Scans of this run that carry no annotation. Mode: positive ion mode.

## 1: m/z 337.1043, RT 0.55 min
97.064 -> 6.9
124.994 -> 6.6
140.077 -> 10.2
155.009 -> 6.6
155.993 -> 5.3
175.822 -> 11.9
218.046 -> 7.2
223.891 -> 5.0
229.012 -> 6.6
235.877 -> 8.3
256.017 -> 5.0
260.098 -> 4.7
260.951 -> 5.8
276.128 -> 8.0
288.062 -> 9.1
301.093 -> 8.6
313.208 -> 7.5
314.207 -> 5.3
318.121 -> 5.3
320.182 -> 8.9
335.167 -> 6.4
337.108 -> 100.0

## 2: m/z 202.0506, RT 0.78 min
83.087 -> 5.7
85.963 -> 4.5
114.971 -> 4.5
119.973 -> 11.3
122.095 -> 100.0
137.985 -> 7.9
140.106 -> 12.4
159.079 -> 4.1
170.979 -> 4.2
202.048 -> 12.9

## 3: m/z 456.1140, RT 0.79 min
135.935 -> 12.2
152.964 -> 43.1
153.949 -> 46.0
170.973 -> 33.0
171.958 -> 45.5
186.947 -> 31.6
188.984 -> 84.3
189.970 -> 22.3
204.957 -> 23.9
206.994 -> 13.0
250.930 -> 28.5
268.941 -> 58.3
272.041 -> 12.0
284.913 -> 15.4
290.061 -> 17.0
333.000 -> 12.8
351.020 -> 16.0
366.988 -> 14.6
415.083 -> 12.8
433.100 -> 100.0
434.099 -> 16.2
451.101 -> 16.5

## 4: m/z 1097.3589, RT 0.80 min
197.096 -> 4.2
202.051 -> 100.0
203.055 -> 8.3
220.061 -> 23.7
381.113 -> 89.7
382.115 -> 14.5
383.109 -> 8.0
560.174 -> 72.5
561.177 -> 14.7
562.173 -> 11.1
739.240 -> 15.2
740.242 -> 5.5
741.228 -> 4.1

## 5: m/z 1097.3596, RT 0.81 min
122.094 -> 6.2
202.051 -> 100.0
203.054 -> 6.5
220.061 -> 21.0
381.112 -> 90.0
382.114 -> 13.3
383.110 -> 7.5
560.174 -> 75.8
561.178 -> 15.9
562.172 -> 10.8
646.698 -> 5.0
739.236 -> 17.3
740.235 -> 5.0
741.235 -> 4.8

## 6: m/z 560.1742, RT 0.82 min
83.086 -> 11.8
119.971 -> 4.5
122.094 -> 33.7
197.095 -> 5.2
202.051 -> 100.0
203.055 -> 8.0
220.062 -> 45.0
268.942 -> 4.2
346.068 -> 7.6
347.068 -> 4.7
351.020 -> 5.7
381.110 -> 30.4
382.114 -> 4.2

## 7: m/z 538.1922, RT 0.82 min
83.086 -> 100.0
84.088 -> 8.7
180.069 -> 48.2
198.079 -> 19.3
277.052 -> 5.6
359.128 -> 58.5
360.131 -> 14.0
361.127 -> 7.6

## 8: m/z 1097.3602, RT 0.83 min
122.093 -> 5.1
202.051 -> 100.0
203.052 -> 9.4
204.047 -> 4.7
220.061 -> 20.4
381.112 -> 86.5
382.115 -> 12.0
383.109 -> 9.3
560.175 -> 68.7
561.175 -> 14.7
562.173 -> 11.6
739.238 -> 16.4
740.236 -> 6.3
741.228 -> 4.6

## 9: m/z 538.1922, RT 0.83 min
83.086 -> 100.0
84.090 -> 4.5
180.069 -> 46.8
198.078 -> 14.6
359.129 -> 41.7
360.130 -> 7.1
361.122 -> 4.3

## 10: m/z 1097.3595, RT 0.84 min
202.051 -> 76.3
203.053 -> 4.8
220.061 -> 13.3
381.112 -> 77.7
382.116 -> 12.0
383.110 -> 8.0
560.175 -> 100.0
561.177 -> 22.3
562.173 -> 16.5
646.699 -> 4.5
739.235 -> 29.1
740.240 -> 8.8
741.233 -> 5.8

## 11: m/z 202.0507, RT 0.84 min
119.973 -> 20.2
122.094 -> 100.0
140.103 -> 7.0
202.049 -> 12.2

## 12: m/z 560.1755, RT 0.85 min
83.086 -> 8.4
122.094 -> 30.5
202.051 -> 100.0
203.052 -> 9.4
204.047 -> 7.1
220.061 -> 39.1
301.156 -> 4.0
346.073 -> 5.8
351.019 -> 5.9
381.112 -> 35.4
382.115 -> 6.2
383.109 -> 4.6

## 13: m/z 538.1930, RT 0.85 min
83.086 -> 100.0
84.089 -> 9.3
180.068 -> 47.8
198.079 -> 21.0
359.130 -> 77.9
360.134 -> 13.5
361.125 -> 7.5

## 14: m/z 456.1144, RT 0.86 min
83.085 -> 11.3
135.936 -> 23.9
152.963 -> 9.0
153.948 -> 9.8
170.974 -> 18.5
171.956 -> 11.1
186.947 -> 20.7
188.985 -> 55.0
189.969 -> 30.1
204.956 -> 23.2
250.932 -> 15.8
268.943 -> 49.7
284.911 -> 26.9
348.985 -> 8.1
351.019 -> 27.3
366.991 -> 15.8
392.007 -> 8.9
433.098 -> 100.0
434.088 -> 14.1
435.104 -> 9.6
451.104 -> 12.6
456.113 -> 26.0

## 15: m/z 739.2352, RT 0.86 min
83.086 -> 6.4
122.094 -> 17.7
202.051 -> 100.0
203.054 -> 5.5
220.062 -> 25.9
268.942 -> 4.0
350.035 -> 4.1
351.019 -> 4.1
379.101 -> 4.7
381.113 -> 81.1
382.114 -> 12.1
383.111 -> 8.3
387.110 -> 7.2
468.144 -> 4.7
512.076 -> 4.8
560.178 -> 8.1
562.176 -> 4.6

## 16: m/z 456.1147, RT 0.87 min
135.932 -> 12.3
152.965 -> 9.8
153.948 -> 61.9
154.034 -> 12.3
170.977 -> 49.6
171.960 -> 48.0
186.947 -> 27.5
188.985 -> 39.8
189.968 -> 26.2
207.985 -> 14.1
250.932 -> 12.7
268.943 -> 38.1
271.059 -> 9.0
284.912 -> 17.0
314.071 -> 9.6
333.933 -> 8.4
351.017 -> 40.2
366.995 -> 10.4
369.031 -> 9.0
433.098 -> 100.0
434.072 -> 8.8
435.093 -> 11.7

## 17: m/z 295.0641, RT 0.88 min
83.080 -> 8.4
84.080 -> 20.8
107.051 -> 10.8
121.001 -> 8.4
135.939 -> 9.9
153.940 -> 6.9
155.034 -> 6.9
170.031 -> 7.8
171.959 -> 19.0
177.973 -> 8.4
189.967 -> 12.6
208.972 -> 7.2
212.991 -> 9.6
219.186 -> 8.7
237.036 -> 8.7
254.034 -> 23.5
272.047 -> 100.0
273.135 -> 10.5
273.961 -> 8.4
277.054 -> 9.9
290.058 -> 45.5
295.060 -> 48.2

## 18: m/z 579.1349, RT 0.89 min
83.087 -> 19.4
100.113 -> 77.9
135.936 -> 20.6
153.949 -> 38.7
170.974 -> 48.6
188.983 -> 27.8
189.971 -> 31.5
224.033 -> 38.5
239.019 -> 18.6
242.038 -> 18.6
250.929 -> 25.6
257.034 -> 24.1
268.944 -> 43.9
272.048 -> 19.8
333.925 -> 18.4
336.008 -> 19.4
351.024 -> 37.7
418.081 -> 100.0
432.117 -> 25.6
433.097 -> 60.1
512.073 -> 24.8
579.133 -> 30.8

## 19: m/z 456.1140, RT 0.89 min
135.937 -> 19.8
152.967 -> 21.7
153.947 -> 24.9
170.972 -> 26.8
171.960 -> 13.8
186.948 -> 22.8
188.034 -> 11.1
188.982 -> 23.6
189.967 -> 15.7
189.986 -> 12.7
206.998 -> 10.6
207.976 -> 11.7
250.936 -> 11.4
268.946 -> 34.4
284.911 -> 13.5
286.896 -> 11.9
314.066 -> 10.8
351.019 -> 43.1
366.986 -> 10.6
433.100 -> 100.0
434.096 -> 16.8
435.101 -> 21.4

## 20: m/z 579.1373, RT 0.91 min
83.088 -> 14.9
100.112 -> 17.3
153.948 -> 31.1
170.974 -> 22.9
188.986 -> 36.1
189.968 -> 13.4
193.013 -> 14.3
207.981 -> 12.1
211.027 -> 21.2
224.036 -> 25.3
257.036 -> 17.3
258.039 -> 13.4
268.944 -> 34.8
317.998 -> 17.5
336.004 -> 36.5
350.028 -> 11.7
351.019 -> 23.3
400.071 -> 16.6
401.078 -> 19.0
418.084 -> 100.0
433.104 -> 30.9
512.090 -> 16.0

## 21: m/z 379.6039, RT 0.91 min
83.085 -> 9.7
119.969 -> 8.4
122.094 -> 54.9
123.097 -> 6.4
140.102 -> 8.9
188.985 -> 4.9
202.050 -> 100.0
203.049 -> 4.9
220.061 -> 47.0
243.075 -> 4.2
275.022 -> 4.2
336.009 -> 8.1

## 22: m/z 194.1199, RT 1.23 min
95.050 -> 12.7
135.042 -> 32.9
136.045 -> 8.8
136.951 -> 6.2
144.959 -> 6.2
156.931 -> 6.2
166.074 -> 8.5
172.964 -> 10.4
176.980 -> 9.8
177.085 -> 7.2
178.980 -> 5.2
180.998 -> 8.5
194.117 -> 100.0

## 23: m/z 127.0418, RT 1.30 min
84.959 -> 64.3
86.946 -> 9.1
102.969 -> 13.1
116.996 -> 7.1
117.961 -> 8.1
121.032 -> 10.4
127.039 -> 100.0

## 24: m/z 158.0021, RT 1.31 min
88.969 -> 5.4
97.000 -> 6.1
100.942 -> 5.7
104.057 -> 8.1
106.995 -> 21.5
107.945 -> 9.8
114.970 -> 8.8
116.977 -> 8.1
117.990 -> 10.1
119.023 -> 7.7
125.002 -> 100.0
125.156 -> 9.1
126.043 -> 9.4
140.114 -> 9.4
141.057 -> 7.7
143.015 -> 15.5
146.961 -> 13.1
151.981 -> 10.1
152.993 -> 7.4
158.002 -> 18.2

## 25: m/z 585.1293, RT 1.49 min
155.079 -> 9.7
183.115 -> 10.4
196.015 -> 10.7
213.045 -> 9.7
221.014 -> 23.6
222.022 -> 12.0
239.022 -> 47.8
241.025 -> 11.6
257.032 -> 100.0
258.039 -> 14.8
311.044 -> 10.4
339.300 -> 12.6
348.964 -> 9.1
359.068 -> 10.1
402.098 -> 9.7
403.070 -> 49.0
403.150 -> 10.7
405.083 -> 9.4
421.077 -> 61.6
422.094 -> 10.4
454.519 -> 9.4
488.012 -> 10.1

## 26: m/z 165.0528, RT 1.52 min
84.960 -> 4.9
102.969 -> 8.1
105.036 -> 4.7
123.044 -> 100.0
124.044 -> 5.7
129.023 -> 7.0
130.048 -> 5.3
137.063 -> 6.8
141.044 -> 4.7
141.978 -> 4.7
165.055 -> 41.4

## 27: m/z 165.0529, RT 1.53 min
84.960 -> 8.8
119.048 -> 5.3
123.045 -> 100.0
124.051 -> 12.2
137.042 -> 4.1
137.062 -> 20.7
165.054 -> 29.2

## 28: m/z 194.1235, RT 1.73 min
135.043 -> 100.0
142.973 -> 22.7
154.945 -> 17.4
164.928 -> 12.1
169.977 -> 26.5
177.003 -> 14.4
178.085 -> 12.9
188.994 -> 12.1

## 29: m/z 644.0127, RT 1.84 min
183.150 -> 4.0
192.954 -> 5.3
202.113 -> 3.7
233.067 -> 3.7
291.966 -> 3.7
297.889 -> 3.8
343.097 -> 3.7
347.824 -> 3.8
395.455 -> 5.6
397.959 -> 5.2
416.360 -> 4.6
498.467 -> 4.3
505.439 -> 4.3
512.997 -> 4.6
564.956 -> 4.1
567.018 -> 5.2
568.872 -> 4.1
602.041 -> 6.8
627.066 -> 4.6
639.245 -> 4.9
641.004 -> 10.5
644.010 -> 100.0

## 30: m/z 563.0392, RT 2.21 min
135.897 -> 4.6
153.019 -> 5.1
165.018 -> 5.1
215.072 -> 5.1
271.035 -> 8.4
293.013 -> 100.0
294.022 -> 15.5
295.007 -> 4.6
295.076 -> 4.1
315.071 -> 11.2
327.067 -> 4.9
341.104 -> 4.1
342.137 -> 4.3
377.993 -> 4.8
430.682 -> 5.5
437.056 -> 4.2
447.497 -> 6.4
495.110 -> 4.2
552.097 -> 4.3
560.289 -> 4.1

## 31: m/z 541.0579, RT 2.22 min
156.010 -> 43.0
157.013 -> 6.7
250.976 -> 6.0
271.033 -> 100.0
272.031 -> 16.4
273.028 -> 5.0
293.022 -> 5.3
337.108 -> 6.3
345.858 -> 4.0
389.917 -> 4.0
444.061 -> 5.4
444.274 -> 4.8
448.135 -> 4.0
522.706 -> 6.0

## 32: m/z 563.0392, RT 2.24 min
149.058 -> 6.9
253.986 -> 4.7
271.030 -> 4.2
271.058 -> 4.7
293.014 -> 100.0
294.015 -> 12.4
295.007 -> 6.7
295.157 -> 4.0
296.002 -> 5.0
310.996 -> 4.4
311.027 -> 15.8
312.011 -> 4.1
326.991 -> 6.3
345.002 -> 8.0
363.010 -> 4.2

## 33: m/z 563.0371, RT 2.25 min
159.113 -> 4.4
213.119 -> 5.1
215.141 -> 4.1
271.030 -> 12.2
292.941 -> 6.9
293.013 -> 100.0
294.017 -> 14.3
295.006 -> 10.1
296.017 -> 4.6
310.976 -> 4.0
363.010 -> 7.2
420.042 -> 5.0
489.813 -> 4.2

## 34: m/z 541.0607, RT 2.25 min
156.011 -> 50.5
221.039 -> 10.6
229.104 -> 9.0
265.088 -> 12.5
271.001 -> 17.1
271.032 -> 100.0
272.033 -> 26.8
273.037 -> 19.9
285.007 -> 8.1
286.108 -> 8.1
311.167 -> 8.7
339.227 -> 10.9
344.992 -> 8.4
345.928 -> 8.1
419.097 -> 15.9
421.118 -> 8.7
424.125 -> 8.7
443.161 -> 12.5
469.453 -> 8.4
494.023 -> 10.3
498.958 -> 10.3
507.999 -> 10.3

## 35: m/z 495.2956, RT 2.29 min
84.946 -> 7.2
119.046 -> 6.9
122.045 -> 6.9
155.118 -> 13.1
215.059 -> 7.2
225.088 -> 10.3
251.069 -> 10.8
253.090 -> 12.9
274.899 -> 9.5
275.175 -> 9.0
290.075 -> 7.2
331.115 -> 7.7
331.172 -> 8.0
337.087 -> 8.0
407.225 -> 8.2
409.176 -> 8.7
431.104 -> 7.5
440.293 -> 8.7
453.258 -> 8.2
492.254 -> 7.7
493.285 -> 33.7
495.302 -> 100.0

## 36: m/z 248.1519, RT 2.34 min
84.084 -> 5.6
112.111 -> 21.9
113.071 -> 10.1
119.049 -> 6.4
120.055 -> 7.7
140.069 -> 5.8
147.046 -> 15.3
155.118 -> 23.4
161.097 -> 6.0
171.153 -> 5.8
174.154 -> 6.6
178.081 -> 11.4
203.226 -> 9.3
209.873 -> 6.0
211.087 -> 5.8
212.177 -> 6.6
225.090 -> 100.0
226.091 -> 14.9
229.202 -> 32.3
230.190 -> 7.7
244.048 -> 6.6
248.150 -> 78.5

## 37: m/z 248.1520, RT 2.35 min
84.081 -> 8.9
94.042 -> 4.2
112.111 -> 5.9
119.050 -> 15.0
127.107 -> 4.3
128.010 -> 4.3
128.070 -> 5.7
129.139 -> 5.0
131.048 -> 5.5
155.118 -> 27.0
181.781 -> 4.0
186.060 -> 5.5
204.118 -> 6.4
207.081 -> 13.5
225.092 -> 100.0
226.096 -> 12.5
227.150 -> 7.3
229.201 -> 37.9
230.202 -> 13.2
239.102 -> 4.6
240.138 -> 8.8
248.152 -> 97.5

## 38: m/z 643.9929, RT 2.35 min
167.117 -> 81.8
185.029 -> 70.5
191.157 -> 79.6
280.983 -> 54.6
321.938 -> 68.2
340.299 -> 63.6
354.032 -> 79.6
358.110 -> 63.6
366.020 -> 59.1
406.121 -> 61.4
487.931 -> 59.1
489.585 -> 65.9
503.088 -> 63.6
510.978 -> 68.2
530.138 -> 61.4
563.019 -> 86.4
564.049 -> 75.0
581.204 -> 59.1
584.311 -> 75.0
602.001 -> 90.9
641.007 -> 100.0
641.512 -> 100.0

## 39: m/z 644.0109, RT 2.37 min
101.072 -> 5.9
152.071 -> 6.6
156.081 -> 7.6
163.041 -> 7.8
205.091 -> 6.4
214.784 -> 7.1
242.041 -> 5.9
339.220 -> 10.9
357.095 -> 6.4
377.989 -> 6.1
378.983 -> 6.1
381.031 -> 7.3
404.956 -> 7.3
437.957 -> 8.0
451.080 -> 8.5
499.587 -> 7.3
519.569 -> 6.4
535.487 -> 8.0
539.014 -> 7.1
588.545 -> 8.7
602.019 -> 6.8
644.006 -> 100.0

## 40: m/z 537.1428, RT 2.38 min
187.006 -> 17.3
205.018 -> 14.5
223.028 -> 68.7
224.031 -> 8.6
241.037 -> 100.0
242.042 -> 10.8
259.048 -> 22.9
371.079 -> 69.3
372.087 -> 6.3
389.090 -> 74.5
390.093 -> 10.0

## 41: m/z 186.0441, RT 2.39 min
90.948 -> 4.5
91.057 -> 5.5
93.072 -> 9.3
107.048 -> 21.5
108.053 -> 8.5
117.980 -> 5.9
121.065 -> 100.0
122.070 -> 5.7
123.117 -> 5.1
127.039 -> 4.5
149.062 -> 40.6
150.063 -> 11.0
150.979 -> 5.9
161.032 -> 8.3
167.020 -> 5.1
170.072 -> 5.9
172.050 -> 5.3
174.037 -> 5.9
174.998 -> 4.3
175.174 -> 6.3
186.046 -> 24.2

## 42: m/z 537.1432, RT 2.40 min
187.005 -> 5.7
205.018 -> 30.3
223.028 -> 71.3
241.038 -> 100.0
242.045 -> 10.5
259.047 -> 12.6
371.081 -> 87.4
372.083 -> 20.9
389.090 -> 95.7
390.092 -> 19.1

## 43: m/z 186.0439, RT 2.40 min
77.037 -> 10.4
107.050 -> 18.0
109.026 -> 4.2
121.065 -> 100.0
122.050 -> 10.2
122.070 -> 5.6
127.094 -> 4.4
149.060 -> 73.0
150.061 -> 6.0
151.008 -> 4.0
159.990 -> 4.2
163.936 -> 4.0
177.037 -> 13.3
181.008 -> 4.4
181.960 -> 5.8
186.044 -> 18.6

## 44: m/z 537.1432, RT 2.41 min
187.009 -> 11.7
205.018 -> 28.1
223.026 -> 73.1
224.031 -> 9.6
241.039 -> 100.0
241.135 -> 4.0
242.042 -> 8.6
259.047 -> 21.3
260.055 -> 6.1
371.079 -> 59.4
372.089 -> 8.7
389.016 -> 4.8
389.091 -> 93.5
390.097 -> 10.5
391.093 -> 5.4
534.282 -> 5.2

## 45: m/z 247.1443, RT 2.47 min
84.079 -> 21.1
91.052 -> 11.7
112.114 -> 25.5
113.070 -> 14.5
119.042 -> 15.5
120.058 -> 9.2
121.027 -> 14.1
129.139 -> 42.7
130.143 -> 13.0
146.034 -> 10.6
155.118 -> 67.2
166.071 -> 9.8
194.074 -> 10.0
210.102 -> 27.0
221.095 -> 13.6
229.203 -> 58.7
230.201 -> 16.4
238.097 -> 16.4
238.155 -> 12.1
239.108 -> 14.9
239.133 -> 11.1
247.147 -> 100.0

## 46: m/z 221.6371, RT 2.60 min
88.928 -> 5.0
107.049 -> 100.0
108.051 -> 5.2
121.066 -> 6.1
131.002 -> 5.0
133.063 -> 6.5
136.992 -> 6.3
139.100 -> 13.3
150.064 -> 5.2
151.148 -> 4.5
159.031 -> 4.1
160.076 -> 8.8
174.076 -> 7.7
194.989 -> 4.7
198.952 -> 9.7
200.979 -> 6.3
201.005 -> 7.4
203.118 -> 7.7
206.090 -> 6.1
206.117 -> 45.9
207.124 -> 17.3

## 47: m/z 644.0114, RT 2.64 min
97.027 -> 8.0
136.082 -> 7.5
171.044 -> 11.2
171.111 -> 6.9
175.106 -> 8.6
193.037 -> 6.9
213.122 -> 17.2
256.112 -> 10.1
341.082 -> 7.2
343.019 -> 8.6
364.153 -> 8.3
366.944 -> 7.5
381.004 -> 6.9
441.395 -> 7.2
461.545 -> 9.2
476.017 -> 9.2
521.237 -> 9.8
527.252 -> 7.5
550.019 -> 7.8
596.531 -> 7.8
602.009 -> 8.9
644.005 -> 100.0

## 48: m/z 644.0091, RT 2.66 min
226.983 -> 8.2
232.903 -> 7.3
279.070 -> 11.9
328.740 -> 8.5
335.158 -> 10.9
369.213 -> 7.6
424.320 -> 8.2
427.485 -> 12.5
429.222 -> 7.3
435.051 -> 7.9
456.940 -> 8.8
465.947 -> 7.3
482.934 -> 13.4
493.299 -> 7.3
548.995 -> 8.8
559.654 -> 8.2
571.123 -> 11.9
604.167 -> 8.8
622.026 -> 9.1
627.242 -> 7.6
641.013 -> 14.0
644.012 -> 100.0

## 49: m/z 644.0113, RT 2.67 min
122.023 -> 7.3
186.078 -> 7.6
288.092 -> 8.5
304.117 -> 7.3
307.136 -> 8.2
319.945 -> 10.0
355.661 -> 9.7
377.003 -> 7.0
390.046 -> 6.7
407.003 -> 6.7
434.425 -> 7.6
483.039 -> 11.7
484.996 -> 9.4
489.012 -> 10.9
514.398 -> 8.5
514.997 -> 11.4
515.221 -> 10.6
537.691 -> 7.9
541.971 -> 8.8
607.306 -> 7.3
640.994 -> 7.0
644.015 -> 100.0

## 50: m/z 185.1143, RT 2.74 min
84.959 -> 11.0
114.969 -> 5.2
145.103 -> 13.5
145.929 -> 11.6
159.010 -> 11.3
161.969 -> 8.3
162.921 -> 6.9
163.003 -> 13.2
172.039 -> 4.4
178.958 -> 4.7
181.122 -> 9.9
181.953 -> 5.5
181.971 -> 4.7
185.113 -> 100.0

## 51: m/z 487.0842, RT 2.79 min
86.103 -> 11.8
128.072 -> 7.3
140.980 -> 9.5
174.024 -> 7.6
178.936 -> 8.1
203.022 -> 8.1
225.205 -> 8.7
240.109 -> 7.8
257.997 -> 10.6
282.009 -> 7.3
300.984 -> 10.1
303.045 -> 8.7
324.025 -> 8.7
331.947 -> 9.8
339.228 -> 11.2
363.196 -> 8.4
376.975 -> 8.7
409.140 -> 8.1
441.198 -> 7.6
475.507 -> 15.1
478.258 -> 8.4
487.086 -> 100.0

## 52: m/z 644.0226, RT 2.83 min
84.077 -> 57.8
286.957 -> 60.0
298.933 -> 53.3
322.988 -> 57.8
335.082 -> 60.0
351.046 -> 93.3
366.012 -> 53.3
395.038 -> 100.0
421.335 -> 66.7
429.107 -> 55.6
483.181 -> 64.5
486.569 -> 66.7
492.589 -> 82.2
503.124 -> 66.7
516.403 -> 68.9
517.220 -> 68.9
551.159 -> 82.2
596.077 -> 62.2
622.624 -> 71.1
638.974 -> 60.0
641.012 -> 82.2
642.339 -> 60.0

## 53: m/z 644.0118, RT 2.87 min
163.041 -> 9.1
173.137 -> 9.4
177.058 -> 8.0
187.943 -> 8.5
285.030 -> 8.5
286.984 -> 8.3
300.121 -> 8.5
371.079 -> 8.0
425.205 -> 11.4
432.030 -> 12.2
464.968 -> 8.0
508.540 -> 9.4
518.997 -> 8.5
527.014 -> 8.5
554.954 -> 8.3
560.202 -> 8.5
575.413 -> 10.8
590.454 -> 8.8
617.747 -> 8.3
621.861 -> 8.0
642.197 -> 8.3
644.012 -> 100.0

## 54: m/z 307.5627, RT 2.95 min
107.054 -> 6.4
135.044 -> 15.3
142.998 -> 8.3
145.031 -> 8.1
150.970 -> 8.5
163.040 -> 100.0
164.038 -> 22.5
167.066 -> 4.8
175.026 -> 4.8
199.090 -> 5.2
212.998 -> 5.6
218.903 -> 7.2
227.025 -> 6.8
237.006 -> 6.4
240.036 -> 5.0
249.028 -> 9.1
255.018 -> 11.8
273.033 -> 8.5
278.275 -> 7.2
280.020 -> 5.0
287.059 -> 5.4
296.052 -> 21.5

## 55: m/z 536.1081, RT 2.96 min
135.044 -> 5.4
163.038 -> 100.0
179.037 -> 4.1
237.008 -> 6.0
255.022 -> 5.0
262.181 -> 4.3
273.025 -> 5.7
377.085 -> 13.9
378.085 -> 4.7
411.063 -> 6.0
521.103 -> 4.1
536.106 -> 6.4

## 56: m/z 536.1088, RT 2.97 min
130.049 -> 5.4
135.043 -> 10.1
154.084 -> 5.6
162.058 -> 5.6
163.039 -> 100.0
164.043 -> 8.9
183.150 -> 6.6
197.047 -> 8.5
200.996 -> 5.2
212.028 -> 6.1
229.119 -> 5.4
236.991 -> 5.6
255.021 -> 9.9
273.027 -> 6.9
377.086 -> 29.0
381.039 -> 5.7
411.058 -> 8.2
480.771 -> 6.6
499.058 -> 9.5
503.680 -> 5.7
521.097 -> 6.8
536.113 -> 7.8

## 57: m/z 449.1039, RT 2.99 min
85.032 -> 19.3
123.077 -> 7.8
135.048 -> 8.8
163.033 -> 18.0
179.026 -> 8.5
227.104 -> 9.8
229.050 -> 10.1
237.108 -> 12.4
247.152 -> 8.8
286.098 -> 11.4
287.055 -> 100.0
299.084 -> 8.2
303.053 -> 41.5
304.049 -> 16.0
313.206 -> 9.8
318.091 -> 9.5
319.132 -> 8.2
335.385 -> 15.0
395.044 -> 10.8
408.221 -> 8.8
439.168 -> 10.8
446.180 -> 8.5

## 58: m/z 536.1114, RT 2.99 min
163.038 -> 100.0
189.165 -> 12.1
215.049 -> 14.0
219.004 -> 11.3
230.956 -> 11.7
253.054 -> 11.3
302.978 -> 13.2
361.139 -> 12.1
376.991 -> 11.7
377.085 -> 17.5
378.088 -> 17.5
401.880 -> 12.8
403.045 -> 12.5
429.082 -> 12.1
438.003 -> 11.7
456.223 -> 12.1
482.691 -> 13.2
505.023 -> 11.7
521.094 -> 16.0
532.787 -> 14.4
533.299 -> 12.1
534.527 -> 13.6

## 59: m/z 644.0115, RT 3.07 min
174.939 -> 9.0
195.136 -> 8.1
259.965 -> 9.3
273.023 -> 9.0
312.084 -> 11.5
356.916 -> 13.4
414.127 -> 8.4
432.830 -> 11.5
443.184 -> 9.0
461.081 -> 8.4
491.204 -> 10.0
506.032 -> 10.0
507.049 -> 10.3
509.163 -> 9.0
521.033 -> 9.0
566.105 -> 8.7
581.541 -> 11.2
590.992 -> 8.4
591.094 -> 8.4
622.010 -> 11.5
641.650 -> 9.7
644.012 -> 100.0

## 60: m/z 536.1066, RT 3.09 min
135.046 -> 24.5
163.038 -> 100.0
164.044 -> 13.2
179.042 -> 11.7
237.008 -> 29.4
255.017 -> 27.9
268.044 -> 12.1
323.038 -> 13.2
337.089 -> 16.6
341.058 -> 19.3
359.082 -> 20.8
373.234 -> 12.8
377.084 -> 77.7
384.952 -> 13.2
387.180 -> 13.6
391.969 -> 12.5
393.063 -> 15.5
412.101 -> 12.8
419.005 -> 12.8
493.121 -> 16.6
519.200 -> 12.5
536.106 -> 17.7

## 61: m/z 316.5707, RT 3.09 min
135.046 -> 8.6
137.056 -> 9.3
137.999 -> 9.5
145.030 -> 8.6
149.061 -> 64.2
159.026 -> 8.4
161.059 -> 7.5
163.041 -> 100.0
164.001 -> 7.7
164.038 -> 8.2
171.091 -> 7.9
183.113 -> 7.7
185.012 -> 11.1
198.094 -> 8.2
203.013 -> 11.3
237.007 -> 9.1
255.013 -> 14.1
255.113 -> 14.7
273.025 -> 12.2
274.028 -> 10.0
301.089 -> 7.5
305.058 -> 10.9

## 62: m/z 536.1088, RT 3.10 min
145.029 -> 7.5
163.039 -> 100.0
164.046 -> 5.2
165.052 -> 6.0
185.023 -> 5.9
218.994 -> 7.0
237.006 -> 8.4
255.018 -> 8.7
273.030 -> 15.4
291.094 -> 4.3
337.092 -> 4.8
377.089 -> 11.2
475.683 -> 4.5
483.298 -> 4.2
497.178 -> 4.3
515.512 -> 4.2
521.108 -> 5.0
536.104 -> 6.6

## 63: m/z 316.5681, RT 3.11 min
105.037 -> 4.5
135.044 -> 14.6
140.985 -> 4.9
147.039 -> 4.5
149.059 -> 50.2
151.067 -> 6.5
163.039 -> 100.0
165.048 -> 5.1
169.013 -> 5.6
172.112 -> 5.5
185.011 -> 11.1
203.031 -> 9.1
209.014 -> 4.5
218.994 -> 11.6
237.007 -> 15.6
255.018 -> 13.8
272.704 -> 6.7
273.027 -> 16.7
295.045 -> 10.2
296.050 -> 13.5
297.003 -> 5.6
311.007 -> 5.5

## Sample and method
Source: Homo sapiens
MS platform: impact
Study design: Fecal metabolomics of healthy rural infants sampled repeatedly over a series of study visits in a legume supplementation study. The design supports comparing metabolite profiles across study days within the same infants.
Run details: method: C18 reverse phase, ESI positive, Maxis Impact HD; extract: ethanol-water (9:1); time: day 24; material: feces; clinical group: healthy
Title: Malawi Legume Study
